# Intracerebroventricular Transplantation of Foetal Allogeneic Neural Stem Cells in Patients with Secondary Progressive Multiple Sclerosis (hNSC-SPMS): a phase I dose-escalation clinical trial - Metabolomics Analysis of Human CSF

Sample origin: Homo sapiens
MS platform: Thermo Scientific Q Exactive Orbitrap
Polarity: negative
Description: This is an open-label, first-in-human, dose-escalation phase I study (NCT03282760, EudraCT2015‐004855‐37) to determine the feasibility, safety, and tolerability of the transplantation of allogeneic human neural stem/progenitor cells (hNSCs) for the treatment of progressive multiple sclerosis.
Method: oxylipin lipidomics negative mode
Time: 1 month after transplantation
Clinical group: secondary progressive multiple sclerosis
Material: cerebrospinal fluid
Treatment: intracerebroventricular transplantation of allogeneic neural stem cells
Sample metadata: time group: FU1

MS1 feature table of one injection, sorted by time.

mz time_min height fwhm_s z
149.950 0.57 4.2e4 4 -
115.988 0.57 3.6e4 4 -
680.057 0.57 3.6e4 4 -
380.939 0.58 1.7e5 1 -
306.990 0.58 1.1e5 2 -
312.952 0.58 8.4e4 1 -
285.008 0.58 7.5e4 2 -
327.066 0.58 5.5e4 1 -
352.912 0.59 1.9e5 1 -
242.943 0.59 1.9e5 3 -
411.881 0.59 1.9e5 2 -
292.975 0.59 1.5e5 2 -
406.967 0.59 1.4e5 2 -
261.914 0.59 1.2e5 2 -
360.962 0.59 8.6e4 1 -
338.980 0.59 8.4e4 1 -
420.983 0.59 8.1e4 2 -
428.949 0.59 7.0e4 1 -
192.928 0.59 6.9e4 2 -
337.893 0.59 5.0e4 1 -
547.856 0.59 4.9e4 1 -
326.903 0.59 2.7e5 2 -
748.871 0.59 2.6e5 2 1
365.888 0.59 2.3e5 2 -
329.902 0.59 1.7e5 2 -
258.916 0.59 1.6e5 2 -
462.878 0.59 1.5e5 2 -
396.891 0.59 1.4e5 2 -
297.901 0.59 1.2e5 2 -
254.926 0.59 1.1e5 2 -
328.904 0.59 1.1e5 2 -
598.853 0.59 1.1e5 2 -
433.875 0.59 1.1e5 2 -
530.866 0.59 1.0e5 2 -
322.914 0.59 9.4e4 2 -
342.873 0.59 8.5e4 2 -
734.828 0.59 7.2e4 2 -
601.851 0.59 7.1e4 2 -
533.864 0.59 7.1e4 2 -
668.841 0.59 7.0e4 2 -
398.886 0.59 6.8e4 2 -
129.975 0.59 6.8e4 2 -
358.959 0.59 5.5e4 2 -
336.942 0.59 4.7e4 1 -
360.974 0.60 2.8e5 2 -
171.027 0.60 2.8e5 3 -
292.987 0.60 2.8e5 3 -
632.925 0.60 2.3e5 2 -
496.950 0.60 2.1e5 2 -
768.900 0.60 1.3e5 2 -
666.841 0.60 9.8e4 2 -
501.863 0.60 9.5e4 2 -
714.927 0.60 8.1e4 2 -
782.914 0.60 7.9e4 1 -
465.876 0.60 6.6e4 2 -
464.878 0.60 6.5e4 2 -
154.995 0.60 6.3e4 2 -
600.854 0.60 6.2e4 2 -
390.902 0.60 5.6e4 2 -
630.909 0.60 5.6e4 1 -
371.901 0.60 5.4e4 1 -
142.995 0.60 4.9e4 1 -
736.829 0.60 4.6e4 1 -
236.140 0.60 3.8e4 9 -
161.082 0.60 3.5e4 3 -
564.937 0.60 2.3e5 2 -
700.913 0.60 1.6e5 2 -
240.064 0.60 7.9e4 4 -
581.029 0.60 7.4e4 2 -
196.971 0.60 6.6e4 2 -
603.909 0.60 5.8e4 1 -
346.958 0.60 4.8e4 1 -
482.933 0.60 4.6e4 1 -
507.876 0.60 3.5e4 2 -
650.867 0.61 2.2e5 2 -
428.961 0.61 2.0e5 2 -
213.085 0.61 2.0e5 2 -
786.842 0.61 1.5e5 2 -
718.854 0.61 1.5e5 2 1
578.953 0.61 1.5e5 2 -
145.097 0.61 1.3e5 3 -
349.061 0.61 1.1e5 2 -
417.048 0.61 1.1e5 2 -
649.016 0.61 1.1e5 1 -
513.041 0.61 7.2e4 2 -
304.948 0.61 6.7e4 1 -
669.839 0.61 4.6e4 2 -
185.042 0.61 4.0e4 2 -
690.880 0.61 2.9e5 1 -
582.880 0.61 2.7e5 2 -
514.893 0.61 2.3e5 2 -
400.909 0.61 2.2e5 2 -
378.918 0.61 2.0e5 2 -
332.922 0.61 1.9e5 1 -
310.931 0.61 1.6e5 2 -
446.906 0.61 1.5e5 2 -
173.103 0.61 1.5e5 8 -
485.035 0.61 1.3e5 2 -
488.887 0.62 3.1e5 1 -
322.904 0.62 2.3e5 2 -
131.081 0.62 9.2e4 4 -
232.897 0.63 3.3e5 2 -
244.888 0.63 3.0e5 2 -
332.855 0.63 2.9e5 1 -
176.900 0.63 2.7e5 2 -
654.671 0.63 2.7e5 1 -
236.856 0.63 2.6e5 4 -
426.830 0.63 2.4e5 1 -
302.847 0.63 1.6e5 1 -
164.947 0.63 8.8e4 2 -
340.916 0.63 3.3e5 2 -
716.624 0.63 3.2e5 2 -
270.992 0.63 3.2e5 2 -
476.757 0.63 2.9e5 2 -
660.662 0.63 2.7e5 1 -
714.627 0.63 2.7e5 1 -
334.852 0.63 2.6e5 2 -
644.642 0.63 2.4e5 1 -
120.954 0.63 2.3e5 5 -
718.620 0.63 2.1e5 1 -
282.958 0.63 2.0e5 1 -
292.853 0.63 2.0e5 1 -
294.815 0.63 1.9e5 9 -
342.913 0.63 1.9e5 1 -
274.956 0.63 1.8e5 2 -
292.818 0.63 1.8e5 8 -
214.970 0.63 1.7e5 2 -
350.811 0.63 1.7e5 2 -
400.872 0.63 1.5e5 1 -
308.099 0.63 1.5e5 2 -
352.774 0.63 1.5e5 2 -
604.654 0.63 1.4e5 1 -
488.735 0.63 1.4e5 1 -
326.820 0.63 1.4e5 2 -
361.012 0.63 1.3e5 1 -
652.629 0.63 1.3e5 2 -
762.559 0.63 1.2e5 2 -
262.930 0.64 3.3e5 2 -
266.864 0.64 3.1e5 3 -
708.592 0.64 2.9e5 2 -
213.049 0.64 2.8e5 2 -
272.929 0.64 2.7e5 2 -
206.908 0.64 2.6e5 3 -
408.770 0.64 2.5e5 3 -
264.867 0.64 2.5e5 3 -
596.622 0.64 2.3e5 4 -
324.823 0.64 2.3e5 3 -
764.555 0.64 2.2e5 1 -
594.672 0.64 2.0e5 1 -
274.926 0.64 1.9e5 3 -
766.550 0.64 1.9e5 1 -
624.674 0.64 1.8e5 2 -
164.909 0.64 1.6e5 1 -
398.875 0.64 1.5e5 1 -
164.926 0.64 1.5e5 2 -
598.620 0.64 1.4e5 2 -
536.712 0.64 1.2e5 1 -
156.998 0.65 3.2e5 3 -
294.804 0.65 3.0e5 6 -
642.601 0.65 3.0e5 3 -
526.684 0.65 2.8e5 3 -
754.526 0.65 2.7e5 2 -
390.843 0.65 2.5e5 6 -
756.522 0.65 2.4e5 2 -
634.613 0.65 2.4e5 6 -
468.725 0.65 2.3e5 3 -
388.846 0.65 2.1e5 6 -
292.807 0.65 2.0e5 6 -
538.662 0.65 2.0e5 3 -
264.927 0.65 2.0e5 2 -
633.593 0.65 2.0e5 2 -
536.667 0.65 1.9e5 4 -
208.905 0.65 1.9e5 4 -
663.571 0.65 1.9e5 2 -
700.560 0.65 1.9e5 6 -
594.625 0.65 1.8e5 4 -
260.963 0.65 1.8e5 3 -
322.826 0.65 1.7e5 3 -
478.707 0.65 1.5e5 2 -
588.592 0.65 2.9e5 5 -
600.597 0.65 2.1e5 2 1
480.704 0.65 1.9e5 3 -
296.801 0.65 1.9e5 4 -
524.640 0.65 1.5e5 3 -
566.716 0.65 1.4e5 6 -
744.499 0.66 3.3e5 4 -
623.564 0.66 3.2e5 5 -
376.896 0.66 2.7e5 7 -
748.491 0.66 2.5e5 4 -
252.901 0.66 2.2e5 4 -
644.553 0.66 2.0e5 4 -
658.556 0.66 1.9e5 3 -
380.890 0.66 1.9e5 7 -
590.589 0.66 1.9e5 4 -
659.555 0.66 1.8e5 1 -
400.738 0.66 1.8e5 3 -
254.898 0.66 1.8e5 4 -
662.573 0.66 1.4e5 2 -
412.718 0.66 1.3e5 2 -
378.893 0.66 3.3e5 8 -
634.569 0.66 2.4e5 5 -
518.652 0.66 2.2e5 5 -
316.791 0.66 2.0e5 4 -
466.682 0.66 1.7e5 4 -
672.681 0.66 1.6e5 6 -
626.560 0.66 1.5e5 4 -
770.461 0.66 1.5e5 5 -
582.600 0.66 1.5e5 3 -
622.678 0.66 1.4e5 3 -
742.502 0.66 1.2e5 3 -
624.563 0.67 2.9e5 5 -
260.979 0.67 2.6e5 7 -
651.547 0.67 2.5e5 4 -
692.528 0.67 2.4e5 5 -
681.525 0.67 2.0e5 4 -
683.520 0.67 1.9e5 4 -
599.599 0.67 1.9e5 4 -
670.685 0.67 1.9e5 8 -
226.816 0.67 1.9e5 4 -
771.458 0.67 1.8e5 2 -
769.462 0.67 1.7e5 3 -
508.757 0.67 1.7e5 7 -
730.564 0.67 1.7e5 5 -
648.129 0.67 1.7e5 10 -
423.074 0.67 1.7e5 6 -
410.721 0.67 1.6e5 4 -
594.585 0.67 3.2e5 4 -
572.571 0.67 3.2e5 5 -
624.584 0.67 2.7e5 5 -
320.935 0.67 2.6e5 8 -
657.558 0.67 2.4e5 3 -
194.972 0.67 2.3e5 5 -
254.838 0.67 2.0e5 5 -
592.587 0.67 1.8e5 4 -
656.538 0.67 1.7e5 3 -
740.482 0.67 1.6e5 2 -
704.511 0.67 1.6e5 3 -
670.608 0.67 1.5e5 4 -
258.832 0.67 1.4e5 3 -
185.981 0.67 1.4e5 1 -
312.797 0.67 1.3e5 5 -
565.605 0.67 1.2e5 2 -
277.051 0.67 1.0e5 2 -
438.849 0.68 3.1e5 7 -
682.523 0.68 2.4e5 3 -
112.922 0.68 2.3e5 4 -
686.493 0.68 2.2e5 6 -
472.673 0.68 2.2e5 5 -
154.061 0.68 2.0e5 14 -
108.901 0.68 1.9e5 5 -
622.739 0.68 1.7e5 3 -
712.500 0.68 1.5e5 3 -
110.898 0.68 1.5e5 3 -
681.499 0.68 1.4e5 3 -
240.982 0.68 3.2e5 5 -
456.654 0.68 3.2e5 4 -
219.045 0.68 2.9e5 8 -
246.806 0.68 2.8e5 4 -
404.686 0.68 2.8e5 4 -
612.725 0.68 2.8e5 7 -
110.925 0.68 2.8e5 4 -
657.514 0.68 2.7e5 4 -
318.938 0.68 2.6e5 8 -
741.481 0.68 2.5e5 3 -
510.623 0.68 2.2e5 5 -
306.762 0.68 2.2e5 3 -
655.540 0.68 2.2e5 5 -
262.976 0.68 2.1e5 6 -
645.532 0.68 2.1e5 5 -
654.518 0.68 1.9e5 2 -
599.555 0.68 1.8e5 4 -
248.803 0.68 1.7e5 4 -
550.772 0.68 1.7e5 6 -
176.027 0.68 1.6e5 3 -
224.819 0.68 1.4e5 3 -
633.549 0.68 1.4e5 3 -
614.722 0.68 1.3e5 8 -
653.543 0.69 3.2e5 4 -
696.476 0.69 3.2e5 4 -
552.769 0.69 3.2e5 7 -
434.855 0.69 3.1e5 7 -
646.131 0.69 3.0e5 10 -
554.766 0.69 3.0e5 7 -
632.528 0.69 2.9e5 4 -
638.518 0.69 2.8e5 4 -
627.536 0.69 2.8e5 6 -
595.583 0.69 2.8e5 5 -
625.561 0.69 2.8e5 4 -
256.835 0.69 2.6e5 5 -
530.631 0.69 2.4e5 5 -
628.536 0.69 2.4e5 6 -
314.794 0.69 2.3e5 5 -
340.736 0.69 2.3e5 4 -
144.954 0.69 2.3e5 4 -
134.882 0.69 2.2e5 3 -
501.087 0.69 1.9e5 11 -
346.728 0.69 1.8e5 4 -
711.501 0.69 1.6e5 4 -
597.558 0.69 1.5e5 6 -
728.644 0.69 1.5e5 9 -
626.734 0.69 1.5e5 2 -
688.489 0.69 1.4e5 3 -
244.809 0.69 1.3e5 4 -
352.762 0.69 1.2e5 4 -
464.642 0.69 2.9e5 4 -
582.556 0.69 2.9e5 4 -
742.451 0.69 2.4e5 4 -
690.486 0.69 2.3e5 4 -
187.037 0.69 2.1e5 6 -
622.566 0.69 2.1e5 4 -
593.564 0.69 2.1e5 6 -
593.587 0.69 2.0e5 5 -
194.985 0.69 1.9e5 4 -
752.438 0.69 1.8e5 4 -
662.528 0.69 1.8e5 3 -
201.034 0.69 1.7e5 1 -
624.737 0.69 1.7e5 7 -
262.784 0.69 1.7e5 2 -
698.474 0.69 1.6e5 4 -
398.695 0.69 1.6e5 4 -
732.559 0.69 1.6e5 5 -
392.706 0.69 1.6e5 3 -
156.894 0.69 1.5e5 5 -
271.263 0.69 1.5e5 4 -
594.562 0.69 1.4e5 3 -
687.491 0.69 1.3e5 2 -
554.691 0.70 3.1e5 5 -
144.966 0.70 3.0e5 3 -
744.450 0.70 2.9e5 4 1
708.482 0.70 2.6e5 3 1
763.446 0.70 2.6e5 4 -
304.765 0.70 2.5e5 4 -
596.582 0.70 2.4e5 4 -
656.514 0.70 2.4e5 4 -
612.650 0.70 2.4e5 5 -
658.512 0.70 2.4e5 5 -
655.516 0.70 2.4e5 4 -
705.488 0.70 2.3e5 4 -
587.574 0.70 2.2e5 4 -
797.416 0.70 2.2e5 4 -
186.941 0.70 2.2e5 5 -
674.600 0.70 1.9e5 5 -
630.533 0.70 1.9e5 4 -
436.776 0.70 1.8e5 4 -
773.429 0.70 1.6e5 3 -
640.515 0.70 1.4e5 3 -
644.689 0.70 1.3e5 3 -
377.085 0.70 1.2e5 8 -
754.435 0.70 1.2e5 6 -
721.148 0.70 1.1e5 7 -
706.485 0.70 3.0e5 3 -
672.514 0.70 2.8e5 5 -
672.605 0.70 2.3e5 6 -
224.979 0.70 2.3e5 3 -
350.901 0.70 2.1e5 5 -
410.856 0.70 2.1e5 4 -
408.859 0.70 1.9e5 5 -
352.898 0.70 1.7e5 2 -
730.639 0.70 1.6e5 6 -
600.553 0.70 1.5e5 3 -
614.646 0.71 2.8e5 6 -
237.002 0.71 2.2e5 3 -
598.556 0.71 2.1e5 3 -
214.702 0.71 2.0e5 5 -
719.150 0.71 1.8e5 6 -
494.735 0.71 1.8e5 5 -
268.339 0.71 1.7e5 3 -
162.995 0.71 1.5e5 4 -
575.107 0.71 1.5e5 9 -
281.036 0.71 1.5e5 6 -
624.675 0.71 1.4e5 3 -
162.977 0.71 1.3e5 2 -
642.691 0.71 1.2e5 4 -
466.818 0.71 1.2e5 1 -
492.814 0.71 2.2e5 7 -
228.993 0.71 2.1e5 7 -
222.999 0.71 2.0e5 9 -
115.039 0.71 2.0e5 6 -
326.850 0.71 1.5e5 5 -
267.259 0.71 1.5e5 3 -
646.640 0.71 1.3e5 2 -
552.694 0.71 1.3e5 4 -
266.894 0.71 1.3e5 5 -
283.104 0.71 1.3e5 2 -
596.623 0.71 9.4e4 2 -
215.361 0.72 3.0e5 3 -
209.066 0.72 2.3e5 4 -
474.760 0.72 2.0e5 2 -
648.636 0.72 1.6e5 2 -
592.675 0.72 1.1e5 1 -
296.890 0.73 2.2e5 2 -
131.034 0.73 2.2e5 4 -
149.044 0.73 2.0e5 8 -
151.060 0.73 1.9e5 3 -
354.849 0.73 1.8e5 2 -
356.846 0.73 1.6e5 2 -
528.724 0.73 1.6e5 2 -
414.805 0.73 1.4e5 2 -
350.777 0.73 9.5e4 7 -
130.040 0.73 2.5e5 5 -
